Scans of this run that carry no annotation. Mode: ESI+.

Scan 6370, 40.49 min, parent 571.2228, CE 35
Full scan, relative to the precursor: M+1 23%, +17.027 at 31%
230.8262 44
249.1107 19
374.1265 27
377.1167 34
388.9630 28
395.0588 33
406.9594 34
424.8618 68
448.3538 21
449.3526 33
450.3127 68
535.3058 29
552.9318 100
562.1031 17

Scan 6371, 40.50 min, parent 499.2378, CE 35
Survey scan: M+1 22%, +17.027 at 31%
182.2114 10
183.1435 9
316.2486 3
319.2146 6
335.0878 21
336.3939 4
337.2271 15
378.0999 3
425.4128 6
455.2258 6
463.3230 7
481.2271 100
482.1889 4
489.9582 6

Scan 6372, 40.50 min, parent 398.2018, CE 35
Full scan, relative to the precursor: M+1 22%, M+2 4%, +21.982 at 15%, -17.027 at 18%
201.0627 14
219.0023 13
255.2789 13
273.3141 21
287.3581 13
292.2466 30
314.2609 20
332.1671 22
338.7187 19
354.2831 48
355.8773 16
380.2267 100
389.2193 17
392.6731 28

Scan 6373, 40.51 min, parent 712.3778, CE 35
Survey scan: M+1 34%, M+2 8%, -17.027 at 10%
234.9721 8
278.9249 5
322.9864 4
454.9487 8
497.0220 100
658.3140 3
659.0290 12

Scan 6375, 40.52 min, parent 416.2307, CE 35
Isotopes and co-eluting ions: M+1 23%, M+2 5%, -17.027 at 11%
203.0921 4
216.1401 23
287.3051 2
330.3681 2
335.0861 100
352.9072 25
372.1930 3
389.2016 2
397.3585 6
398.2312 17
399.2098 16

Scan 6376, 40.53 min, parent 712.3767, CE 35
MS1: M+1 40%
235.0430 7
278.8418 4
323.0345 4
454.9838 7
497.0623 100
623.1490 3
658.9521 16

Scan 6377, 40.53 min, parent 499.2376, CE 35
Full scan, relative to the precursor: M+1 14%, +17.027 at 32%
182.1177 4
183.0953 4
275.1984 3
319.2466 8
333.1320 4
335.1573 13
336.9219 18
338.2187 3
412.3481 3
451.9555 3
455.1688 3
463.2730 10
481.1920 100
482.3715 4

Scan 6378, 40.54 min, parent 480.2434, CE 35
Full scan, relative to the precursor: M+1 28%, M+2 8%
241.0710 5
258.9237 12
295.0873 15
347.2947 6
359.0271 6
367.1099 23
375.3264 6
380.2538 6
421.2247 6
423.2702 16
429.4870 5
458.4805 11
462.1239 100
463.2580 46

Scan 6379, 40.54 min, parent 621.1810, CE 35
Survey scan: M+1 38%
483.1485 25
501.1056 11
525.1335 6
537.2134 7
549.0541 3
555.1130 14
567.2402 6
585.1605 22
603.1066 100

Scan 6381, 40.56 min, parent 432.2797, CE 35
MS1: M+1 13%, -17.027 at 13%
341.1620 3
415.1445 100

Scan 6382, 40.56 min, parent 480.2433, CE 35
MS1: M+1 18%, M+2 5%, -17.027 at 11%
168.9215 15
259.0985 16
283.0308 15
294.7578 30
318.1420 18
331.2958 15
367.1785 42
420.3728 21
421.0688 22
423.2826 66
450.1458 16
462.2289 100
463.2530 84
471.3321 16

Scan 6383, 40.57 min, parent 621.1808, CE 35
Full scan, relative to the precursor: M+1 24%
483.1976 23
501.1418 9
507.2044 2
525.2648 5
537.2197 8
549.2838 4
555.0992 15
567.2270 6
585.1447 23
603.1032 100

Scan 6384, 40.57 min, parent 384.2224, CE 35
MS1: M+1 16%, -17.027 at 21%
227.9520 13
282.2697 10
287.2418 9
292.2678 17
310.1866 9
314.9128 12
325.3120 30
336.3718 8
338.1943 18
339.2538 20
355.9214 11
366.0562 100
367.3365 28
369.1698 10

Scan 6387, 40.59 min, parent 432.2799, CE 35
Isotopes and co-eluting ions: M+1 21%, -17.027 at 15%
341.2403 4
415.1301 100

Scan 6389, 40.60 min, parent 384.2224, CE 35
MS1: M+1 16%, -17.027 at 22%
124.0908 22
203.1763 15
250.8419 8
292.2022 51
306.1053 14
321.0584 14
337.4160 8
339.0768 7
340.3681 6
354.2182 13
357.2213 38
366.0442 100
366.9354 15
374.7116 16

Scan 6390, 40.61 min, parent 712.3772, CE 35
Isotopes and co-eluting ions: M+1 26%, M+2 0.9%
234.8832 7
278.8880 4
322.9766 4
454.9294 7
497.0831 100
498.1318 14
623.1967 3
658.2479 2
658.9227 16
660.0395 3

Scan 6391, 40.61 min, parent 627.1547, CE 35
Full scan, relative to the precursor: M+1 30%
303.1057 100
429.0377 2
447.1586 8
451.2416 6
464.9755 36
583.3264 21
608.2984 4
609.1938 3

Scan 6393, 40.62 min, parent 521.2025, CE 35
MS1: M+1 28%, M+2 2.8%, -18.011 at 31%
163.0736 30
251.2912 7
273.2523 11
341.1582 7
345.2388 100
346.3623 11
358.9891 21
398.0402 7
407.2108 38
431.3414 11
461.4397 12
485.1820 13
503.1617 70
504.1623 13

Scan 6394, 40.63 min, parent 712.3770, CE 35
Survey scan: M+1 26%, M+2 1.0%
235.0807 5
278.8521 4
322.9448 5
455.0951 6
497.0366 100
498.1780 19
623.0789 2
658.9266 16
659.9467 6

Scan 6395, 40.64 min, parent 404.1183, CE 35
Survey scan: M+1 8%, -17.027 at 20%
163.9024 15
241.0192 100
242.1634 62
249.2777 10
273.1086 17
280.8471 13
300.8931 12
340.0350 18
358.0172 52
360.3448 22
363.1228 23
377.1772 81
385.2435 48
386.2112 78

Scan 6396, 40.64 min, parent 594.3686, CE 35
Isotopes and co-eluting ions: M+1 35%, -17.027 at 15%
541.2504 3
577.1697 100

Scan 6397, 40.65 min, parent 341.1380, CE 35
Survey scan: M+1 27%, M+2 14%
137.0453 50
161.0572 15
163.0448 5
175.0540 30
179.0479 6
187.0621 7
217.2180 12
259.1970 7
291.1407 23
298.1850 4
309.0764 26
311.2437 28
313.1900 8
323.2115 100

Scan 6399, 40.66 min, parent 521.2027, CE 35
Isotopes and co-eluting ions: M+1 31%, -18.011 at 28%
163.1290 16
226.7908 7
248.9570 11
322.8525 10
345.2208 100
357.8781 11
359.0138 8
381.0546 10
393.2150 9
407.3101 11
445.3004 13
459.3488 10
461.2616 8
503.2216 76

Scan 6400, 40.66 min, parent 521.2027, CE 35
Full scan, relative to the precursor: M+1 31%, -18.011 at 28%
162.9314 15
180.9997 100
324.9542 22
333.1000 88
342.2646 12
342.9171 21
345.2957 16
346.1270 11
350.8737 10
359.2443 9
360.0856 22
407.1006 20
503.3030 10
504.1125 37

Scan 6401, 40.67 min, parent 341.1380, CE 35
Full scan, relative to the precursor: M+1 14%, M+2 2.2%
136.9943 39
147.0315 4
161.0322 17
163.1276 4
175.0768 24
178.9904 5
187.0532 5
217.1417 11
291.2007 20
297.0089 5
309.1925 19
311.1227 26
313.3493 5
323.1478 100

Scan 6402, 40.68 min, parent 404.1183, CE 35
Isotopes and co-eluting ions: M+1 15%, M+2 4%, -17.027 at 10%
241.0956 68
248.7301 26
298.3503 9
340.9886 8
346.1907 18
347.7772 20
350.2903 14
351.3505 9
374.2349 11
377.3347 19
385.4423 30
386.3889 100
387.0899 29
388.0428 20

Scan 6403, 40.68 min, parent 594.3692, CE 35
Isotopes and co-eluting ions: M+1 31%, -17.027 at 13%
577.1874 100

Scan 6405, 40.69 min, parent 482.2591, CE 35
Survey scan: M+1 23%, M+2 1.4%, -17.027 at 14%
153.0908 10
170.8998 100
316.3347 7
331.0698 11
332.1427 9
332.8931 20
335.3291 12
351.1846 9
359.1484 43
424.2428 12
446.1277 13
447.0471 15
464.2165 86
465.1931 12

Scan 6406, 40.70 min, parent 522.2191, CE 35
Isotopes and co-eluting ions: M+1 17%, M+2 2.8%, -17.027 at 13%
152.8822 6
162.9900 13
181.0570 100
274.1716 6
315.2159 10
324.8436 34
333.1625 89
342.1487 9
342.9484 32
345.1466 13
360.1890 12
407.1973 23
503.0908 8
504.1926 31

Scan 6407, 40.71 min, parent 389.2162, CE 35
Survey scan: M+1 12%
121.1197 8
194.1865 13
209.0764 10
227.2796 8
231.1766 13
285.2080 16
304.9074 6
313.2111 8
327.2145 93
343.3155 100
345.1849 14
353.6826 10
361.1907 20
371.2617 86

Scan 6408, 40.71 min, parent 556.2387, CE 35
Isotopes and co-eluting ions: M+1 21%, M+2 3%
312.1146 39
325.7640 29
338.8467 30
342.0397 78
360.0293 67
377.3734 33
395.1903 43
476.2870 39
494.5165 31
502.7874 39
503.7512 65
513.1461 56
538.4415 54
539.2531 100

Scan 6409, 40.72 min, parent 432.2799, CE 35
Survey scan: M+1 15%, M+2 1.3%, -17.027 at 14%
139.0766 5
269.1205 6
271.0428 12
278.2142 4
292.0468 7
341.1959 5
342.0934 9
343.1772 4
368.1635 68
395.3421 9
401.2694 5
415.2623 73
416.2321 100
423.8432 7

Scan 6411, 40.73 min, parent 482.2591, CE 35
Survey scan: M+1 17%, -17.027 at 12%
153.0968 24
170.9653 100
266.9550 8
303.2138 8
315.1309 7
331.9171 10
332.9228 15
341.3167 16
359.2262 16
424.3156 19
446.1363 10
446.9351 13
464.2761 64
465.2475 8

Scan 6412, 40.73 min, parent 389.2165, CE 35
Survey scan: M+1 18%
188.9150 14
194.1292 29
222.2783 10
224.0316 9
227.2202 9
230.9936 17
327.0894 47
329.1932 29
343.2550 62
345.2661 28
353.3656 10
357.2685 15
371.3172 100
379.7595 21

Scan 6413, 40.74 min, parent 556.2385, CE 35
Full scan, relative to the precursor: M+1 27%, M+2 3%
341.0354 68
359.0840 59
360.0778 77
379.3052 50
389.0112 38
395.0814 68
496.4265 60
502.9046 55
504.2703 48
511.5651 49
512.8740 100
521.2165 43
535.8817 37
539.1266 57

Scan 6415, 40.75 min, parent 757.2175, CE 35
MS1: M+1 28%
287.1342 2
301.0585 9
463.1225 62
595.2574 21
607.0930 2
625.0833 100
739.4593 2

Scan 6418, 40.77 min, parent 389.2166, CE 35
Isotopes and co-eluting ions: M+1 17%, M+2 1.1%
197.0435 17
215.2058 19
228.2709 24
246.9057 17
271.1086 15
284.0900 100
318.9426 84
336.3445 17
337.1140 75
354.3114 58
355.1158 39
372.1669 89
376.2942 16
381.2865 15

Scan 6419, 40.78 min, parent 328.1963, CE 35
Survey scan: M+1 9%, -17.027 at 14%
265.0207 3
311.0474 100

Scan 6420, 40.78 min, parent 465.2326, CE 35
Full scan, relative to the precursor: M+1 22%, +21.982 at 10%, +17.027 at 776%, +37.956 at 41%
300.8338 3
302.2653 3
303.2136 9
306.2001 2
315.0802 3
316.8135 3
319.0077 3
349.2353 7
405.3666 4
407.1761 100
408.2454 12
419.4293 6
429.4540 4
447.1853 26

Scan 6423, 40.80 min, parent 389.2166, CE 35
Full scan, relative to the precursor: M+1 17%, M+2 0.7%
191.9163 15
209.9935 13
228.9803 24
231.2032 11
233.0855 12
283.9986 40
309.2574 11
319.0581 42
330.1400 15
331.3344 11
337.0569 76
346.1630 11
372.1897 100
373.3853 10

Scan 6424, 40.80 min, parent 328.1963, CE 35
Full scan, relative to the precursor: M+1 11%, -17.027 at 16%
264.9657 4
311.0892 100

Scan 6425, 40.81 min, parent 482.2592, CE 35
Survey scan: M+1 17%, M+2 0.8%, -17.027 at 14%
171.0638 3
172.0168 5
205.1297 2
302.9060 3
303.9271 3
315.0965 2
321.0894 7
360.0486 4
447.3142 29
465.1077 100
466.0638 4
474.0733 4

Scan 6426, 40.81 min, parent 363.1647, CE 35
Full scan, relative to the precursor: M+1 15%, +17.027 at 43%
105.1275 3
121.0585 3
154.9925 7
181.1578 3
182.9591 34
200.8515 15
204.0108 3
223.0915 6
305.2796 6
317.2012 22
327.2097 12
335.3061 4
336.0671 4
345.1793 100

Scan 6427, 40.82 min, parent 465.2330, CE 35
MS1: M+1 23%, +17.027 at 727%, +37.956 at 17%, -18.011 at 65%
285.0488 10
301.2925 3
303.0556 16
318.2608 3
344.2439 6
363.2375 4
405.8188 10
406.6933 48
407.2990 100
408.2242 9
411.0678 5
418.9921 9
447.0843 55
448.4336 5

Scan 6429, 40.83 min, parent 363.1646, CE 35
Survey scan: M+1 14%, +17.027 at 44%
182.8976 25
186.9833 3
200.8549 8
202.2319 2
260.8963 3
305.0747 4
317.2209 4
321.0250 8
327.2752 9
332.3899 2
345.1761 100
349.2774 2
353.9304 2

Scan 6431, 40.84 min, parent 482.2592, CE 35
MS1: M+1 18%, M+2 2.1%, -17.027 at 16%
170.9960 7
172.0384 6
285.2527 2
303.2877 6
304.3106 2
321.1883 8
391.2435 2
429.2135 2
447.1995 38
465.1916 100

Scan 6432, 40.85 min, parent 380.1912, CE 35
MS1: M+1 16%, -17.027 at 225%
122.9773 7
175.0095 13
212.1137 8
310.2389 14
315.0557 10
320.2021 26
324.3121 9
335.1843 25
336.2798 9
338.3234 44
344.3054 7
352.1606 27
362.0865 100
363.1766 9

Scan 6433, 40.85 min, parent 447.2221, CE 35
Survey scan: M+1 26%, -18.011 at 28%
146.9610 10
147.8372 3
234.7607 4
276.9821 3
285.1908 6
366.1489 100
383.2325 3
385.1816 4
393.0188 4
401.0941 6
403.1663 3
429.2514 25
430.3011 22
438.4602 7

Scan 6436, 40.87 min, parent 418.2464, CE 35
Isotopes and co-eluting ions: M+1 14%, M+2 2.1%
221.0156 12
241.7785 9
256.0482 100
312.2073 15
354.0446 13
360.2505 12
365.2125 67
372.4591 15
374.3716 25
382.3524 21
386.3014 11
390.1411 17
400.1006 45
400.9615 24

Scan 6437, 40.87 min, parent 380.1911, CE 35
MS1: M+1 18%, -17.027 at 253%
160.8649 13
163.9837 7
218.0859 26
258.1739 5
307.0536 9
311.0774 5
315.3289 9
335.3682 5
337.0646 6
338.2820 100
344.0700 15
353.1540 12
360.0835 5
362.2108 91

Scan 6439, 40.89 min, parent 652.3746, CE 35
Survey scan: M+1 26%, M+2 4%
265.0733 3
309.0801 2
385.2022 3
429.2777 2
473.1486 100

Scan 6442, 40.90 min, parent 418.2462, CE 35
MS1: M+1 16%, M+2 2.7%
365.0571 100
382.6894 8

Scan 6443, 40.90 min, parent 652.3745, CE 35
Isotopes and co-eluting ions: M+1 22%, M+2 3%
265.0984 2
309.0797 2
385.2459 3
429.1531 3
473.2798 100

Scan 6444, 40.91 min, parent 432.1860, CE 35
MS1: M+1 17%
199.2180 42
249.0428 27
257.2290 26
269.2821 37
305.2311 36
360.2325 40
361.1633 31
365.3791 37
372.2262 33
384.7621 60
386.0159 43
396.2426 36
414.4040 51
415.2794 100

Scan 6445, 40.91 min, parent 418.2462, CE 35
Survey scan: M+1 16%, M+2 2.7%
146.9252 3
239.1346 2
257.1272 4
317.3802 2
330.0979 2
337.8906 3
361.1677 2
366.2423 100
377.0172 2
383.6639 7
401.1470 21

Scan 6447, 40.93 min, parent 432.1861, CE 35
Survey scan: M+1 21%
149.1037 16
188.1245 15
226.0810 17
314.1412 20
358.0962 26
361.0547 17
372.2006 25
386.4671 37
388.0886 43
396.1018 19
414.2154 100
414.8604 16
417.3124 61
418.2793 48

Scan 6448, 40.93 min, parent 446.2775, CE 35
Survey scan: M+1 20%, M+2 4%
147.0358 7
234.9578 3
365.0915 100

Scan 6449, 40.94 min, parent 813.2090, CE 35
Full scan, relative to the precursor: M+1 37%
271.0556 75
433.2065 97
519.2069 10
565.2506 7
595.0352 12
637.0961 8
651.1088 7
663.2016 3
681.0939 100
727.1708 11
769.0621 3
795.4044 3

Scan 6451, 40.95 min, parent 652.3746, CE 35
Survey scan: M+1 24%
221.0782 2
309.0814 2
385.1695 3
386.1324 3
429.0981 2
430.2724 2
473.2157 56
474.2028 100

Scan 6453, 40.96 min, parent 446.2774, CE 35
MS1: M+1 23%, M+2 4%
146.9452 7
235.0544 5
365.0533 100

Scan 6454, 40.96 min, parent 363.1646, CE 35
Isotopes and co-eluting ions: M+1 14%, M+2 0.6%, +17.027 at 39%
145.0655 12
146.9881 100
189.0721 16
190.9941 21
232.9781 10
235.0219 24
276.9841 10
279.1005 2
305.3009 3
319.1902 3
320.1131 3
321.1989 6
347.2405 8

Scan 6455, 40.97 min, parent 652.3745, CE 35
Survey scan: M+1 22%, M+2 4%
265.0642 2
309.0734 2
385.2313 3
430.1588 2
473.1620 61
474.2249 100

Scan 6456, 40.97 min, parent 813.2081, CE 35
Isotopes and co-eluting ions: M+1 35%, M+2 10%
271.0735 89
272.0825 36
433.1028 99
434.2036 64
519.1001 9
520.1293 7
595.1661 9
596.0704 10
638.2234 8
652.1773 7
681.1616 76
682.1369 100
726.9614 11
728.1201 16

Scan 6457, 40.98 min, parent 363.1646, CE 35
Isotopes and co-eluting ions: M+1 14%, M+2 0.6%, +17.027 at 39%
111.9035 5
201.0580 21
201.9217 11
235.1740 5
246.2823 4
276.2501 7
290.1075 10
317.3359 6
328.0820 4
336.1885 6
344.4142 7
346.1734 100
350.3076 6
355.2376 10

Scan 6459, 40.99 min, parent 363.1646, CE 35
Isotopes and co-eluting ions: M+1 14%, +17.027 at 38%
145.0627 11
146.9205 100
188.9751 17
191.0424 28
233.1143 4
235.0305 32
277.0770 10
278.7650 4
321.0966 7
323.1140 3
347.2105 6

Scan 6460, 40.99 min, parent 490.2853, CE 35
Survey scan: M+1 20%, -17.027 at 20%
455.1667 7
473.1543 100

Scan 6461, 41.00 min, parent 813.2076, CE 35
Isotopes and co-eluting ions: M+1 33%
271.0700 59
272.0289 46
433.1270 57
434.1863 68
519.1729 6
520.2313 8
595.1776 6
596.0775 11
638.2662 6
652.1590 8
681.2824 41
682.2380 100
727.2755 5
728.1157 11

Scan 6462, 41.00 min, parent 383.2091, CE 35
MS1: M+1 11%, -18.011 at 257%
207.1104 95
216.0981 34
221.0801 73
287.1530 31
296.0768 34
299.1029 43
311.3796 61
323.1965 69
337.2645 32
338.2838 41
339.2163 58
353.1233 30
354.8122 40
365.3174 100

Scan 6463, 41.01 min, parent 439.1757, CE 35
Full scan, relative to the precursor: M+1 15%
213.0917 2
288.8292 4
290.3147 3
335.2322 3
364.8722 2
379.0019 2
420.1214 3
421.2929 100

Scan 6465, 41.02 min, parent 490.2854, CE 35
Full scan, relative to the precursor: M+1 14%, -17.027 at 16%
455.0800 6
473.1667 100

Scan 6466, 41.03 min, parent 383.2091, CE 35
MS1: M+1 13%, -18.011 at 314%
138.1076 73
172.1156 24
207.2451 49
238.1770 37
241.9297 23
250.8912 59
293.1152 29
324.9499 24
336.3943 28
351.2859 23
365.3688 100
369.0494 35
369.7370 24
374.2726 24

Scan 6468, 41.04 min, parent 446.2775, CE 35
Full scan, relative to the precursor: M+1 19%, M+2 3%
147.0729 5
147.9709 3
236.0683 3
365.0841 18
366.1017 100

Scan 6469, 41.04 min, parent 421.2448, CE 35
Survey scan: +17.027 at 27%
405.2338 100
406.2963 6

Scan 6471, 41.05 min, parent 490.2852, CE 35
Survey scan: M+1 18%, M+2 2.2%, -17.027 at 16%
456.1195 7
474.1331 100

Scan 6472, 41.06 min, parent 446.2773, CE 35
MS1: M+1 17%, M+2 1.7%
147.0018 4
236.0527 2
365.0046 11
366.0648 100

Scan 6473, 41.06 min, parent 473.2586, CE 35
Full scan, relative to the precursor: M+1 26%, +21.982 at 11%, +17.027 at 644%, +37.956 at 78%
146.9857 23
177.0437 37
190.9860 28
221.0119 23
235.1561 46
265.1116 21
279.1185 35
309.1051 17
323.1837 33
367.1945 24
385.1382 26
427.0202 38
429.2942 34
455.0795 100

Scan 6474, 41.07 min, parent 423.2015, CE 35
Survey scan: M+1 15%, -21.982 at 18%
405.2942 100
406.3426 6

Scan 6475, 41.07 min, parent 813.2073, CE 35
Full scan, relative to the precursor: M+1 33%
271.0833 53
272.0916 41
273.0394 21
287.1085 14
433.0664 45
434.0793 48
435.1794 48
567.1906 7
597.0718 9
653.2147 6
680.9891 12
682.1346 49
683.1328 100
729.1494 15

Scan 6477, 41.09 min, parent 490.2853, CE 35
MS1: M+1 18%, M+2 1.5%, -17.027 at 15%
456.1497 6
473.6648 26
474.3139 100

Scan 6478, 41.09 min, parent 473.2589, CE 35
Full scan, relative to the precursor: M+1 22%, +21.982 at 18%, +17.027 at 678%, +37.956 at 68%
147.0451 23
177.0116 46
190.8404 31
207.0085 19
221.0135 24
235.0496 57
278.9240 36
309.1407 22
322.9954 27
367.1974 32
385.2232 20
427.1700 31
429.2061 39
455.0795 100

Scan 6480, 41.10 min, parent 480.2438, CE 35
164.0476 6
301.0043 14
318.0382 6
339.0409 7
359.3141 5
392.3018 11
416.3277 5
427.1107 6
444.4719 10
448.1911 6
452.2174 10
462.2911 100
463.1131 5
471.6985 6

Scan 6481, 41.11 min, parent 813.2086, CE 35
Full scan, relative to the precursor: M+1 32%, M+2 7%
271.0826 54
272.0595 36
273.2045 20
287.1570 50
433.0867 48
434.1327 56
435.1479 47
565.0909 9
567.1812 23
681.1119 15
682.1583 42
683.1241 100
727.9078 8
729.1797 18

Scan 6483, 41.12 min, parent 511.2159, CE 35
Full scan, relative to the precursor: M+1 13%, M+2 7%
453.2473 100
454.3527 5
474.4781 2
492.3391 10
493.3194 17
494.1687 8

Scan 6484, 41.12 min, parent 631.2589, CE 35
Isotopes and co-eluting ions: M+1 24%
248.0597 7
367.0776 10
431.2883 8
455.1259 10
469.0068 11
469.6668 6
508.2170 9
510.2620 12
539.2853 6
550.0776 20
587.1955 34
595.3398 19
613.2912 100
614.2172 45

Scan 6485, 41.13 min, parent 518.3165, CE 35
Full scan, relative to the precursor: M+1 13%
177.0933 2
190.9566 2
235.0945 6
279.0494 5
309.1135 2
323.0406 3
367.1481 3
427.0613 3
429.2187 3
455.2501 10
473.1567 100

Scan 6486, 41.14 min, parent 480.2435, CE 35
226.0951 7
283.2232 7
317.7281 12
338.2206 10
348.0282 12
358.9059 9
399.0833 8
418.2061 8
444.5389 25
445.2797 12
447.9087 8
452.2613 20
462.0927 100
463.0961 20

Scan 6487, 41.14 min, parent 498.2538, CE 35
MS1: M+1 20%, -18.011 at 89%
169.1716 5
187.1087 100
316.1729 14
318.8805 9
331.2580 13
333.9130 8
336.1175 5
348.1840 10
348.8071 25
440.3989 9
462.1142 11
479.2411 5
480.2193 28
481.1355 5

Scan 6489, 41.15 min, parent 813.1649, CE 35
271.0876 47
317.0629 17
359.1450 6
433.1093 58
519.1487 6
547.1641 8
565.1415 100
595.1232 9
607.1216 4
637.1667 5
651.0083 5
681.1230 61
727.0620 8
795.0215 7

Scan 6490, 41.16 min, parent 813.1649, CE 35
271.0610 58
272.1295 35
318.1531 7
433.1194 52
434.1671 65
548.1699 7
565.0652 23
566.0849 42
596.0956 11
638.2623 8
681.0527 27
682.0943 100
728.1314 13
796.1471 8

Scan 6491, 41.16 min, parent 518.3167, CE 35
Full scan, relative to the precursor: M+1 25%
177.0247 2
190.9544 3
234.9673 6
279.1375 5
323.1041 4
367.2922 4
385.0980 3
427.1161 4
429.2281 2
455.1049 9
473.1850 100
500.1847 2

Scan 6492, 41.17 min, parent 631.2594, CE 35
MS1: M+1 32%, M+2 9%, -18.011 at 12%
307.2190 11
315.0793 7
430.3557 7
437.1757 8
455.1495 13
461.3411 6
467.1107 7
469.3809 8
498.9705 6
539.8318 7
581.1586 7
595.4699 16
613.1565 100
614.4802 12

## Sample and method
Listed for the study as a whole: Petroselinum crispum, blank sample
Acquired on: LTQ-FT (Thermo Fisher Scientific)
Sample: cultivar: Paramount; treatment: greenhouse grown, 34S labeled; tissue: shoot
Study: LC-MS analysis of parsley
Accession: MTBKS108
